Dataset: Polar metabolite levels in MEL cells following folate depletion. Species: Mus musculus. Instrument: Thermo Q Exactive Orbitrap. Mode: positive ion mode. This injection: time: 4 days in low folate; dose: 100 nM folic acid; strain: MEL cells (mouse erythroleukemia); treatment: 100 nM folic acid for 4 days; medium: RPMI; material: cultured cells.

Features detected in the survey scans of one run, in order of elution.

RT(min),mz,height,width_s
2.91,297.058,2.1e5,223
2.91,245.222,1.2e5,280
2.91,208.154,1.1e5,16
2.91,760.615,8.6e4,7
2.91,173.081,7.0e4,12
2.91,183.168,6.9e4,10
2.91,374.326,5.4e4,21
2.93,235.117,2.6e5,42
2.93,244.263,2.1e5,37
2.93,157.097,1.0e5,21
2.93,348.326,9.1e4,32
2.93,155.081,8.7e4,13
2.93,131.162,8.4e4,13
2.93,217.154,6.8e4,18
2.93,156.138,6.3e4,6
2.93,267.195,5.7e4,6
2.93,340.259,5.6e4,4
2.93,242.175,5.5e4,6
2.96,168.113,8.3e4,9
2.96,192.069,6.9e4,12
2.96,152.071,6.7e4,7
2.98,144.927,1.8e5,159
2.98,286.310,1.1e5,38
2.98,186.196,7.8e4,19
2.98,228.123,6.6e4,41
2.98,250.051,5.8e4,19
2.98,728.520,5.8e4,12
3.01,191.061,2.4e5,21
3.01,189.049,1.2e5,19
3.01,305.171,6.2e4,9
3.01,211.180,6.1e4,10
3.01,158.137,5.7e4,10
3.03,129.075,3.3e5,12
3.03,275.106,1.7e5,26
3.03,409.183,1.6e5,237
3.03,174.055,1.4e5,21
3.03,254.175,7.8e4,7
3.03,336.310,7.2e4,47
3.03,790.621,7.1e4,7
3.03,450.226,7.0e4,17
3.03,257.152,6.6e4,4
3.03,284.294,6.3e4,16
3.03,399.346,5.8e4,6
3.05,124.052,2.3e5,10
3.05,176.038,7.9e4,21
3.05,155.118,5.6e4,22
3.08,140.082,3.9e5,6
3.08,112.087,2.8e5,4
3.08,154.097,2.8e5,15
3.08,122.071,2.8e5,6
3.08,145.097,2.5e5,6
3.08,125.082,2.1e5,15
3.08,166.097,1.9e5,22
3.08,232.118,1.2e5,12
3.08,129.102,8.5e4,37
3.08,246.133,7.0e4,31
3.10,167.093,5.8e5,15
3.10,178.122,3.5e5,115
3.10,83.060,1.4e5,26
3.10,127.086,1.3e5,25
3.10,142.123,9.9e4,208
3.10,246.170,8.8e4,34
3.10,90.055,6.4e4,10
3.10,242.175,5.8e4,6
3.13,223.117,1.3e5,18
3.13,252.109,1.1e5,14
3.13,123.061,9.5e4,9
3.13,815.691,5.8e4,10
3.13,748.575,5.4e4,6
3.15,268.175,6.3e5,15
3.15,203.139,1.2e5,35
3.15,245.099,9.1e4,10
3.15,815.634,7.8e4,29
3.15,800.615,6.4e4,12
3.15,359.204,5.7e4,12
3.15,716.557,5.6e4,6
3.18,211.200,5.4e4,12
3.20,356.066,5.0e5,14
3.20,144.065,1.9e5,23
3.20,281.295,9.8e4,48
3.20,172.097,6.6e4,19
3.20,320.132,5.8e4,7
3.20,769.554,5.6e4,10
3.20,120.065,5.3e4,13
3.22,148.097,5.2e5,16
3.22,233.186,2.2e5,23
3.22,188.128,1.1e5,35
3.22,171.185,1.1e5,50
3.22,261.217,5.6e4,18
3.25,161.092,4.0e5,19
3.25,148.043,3.1e5,21
3.25,319.128,2.5e5,16
3.25,357.059,9.2e4,13
3.25,239.175,8.9e4,22
3.25,164.067,6.8e4,19
3.25,252.090,6.7e4,12
3.27,187.108,5.3e4,13
3.30,139.018,1.6e5,22
3.30,161.050,9.9e4,16
3.30,163.098,9.8e4,13
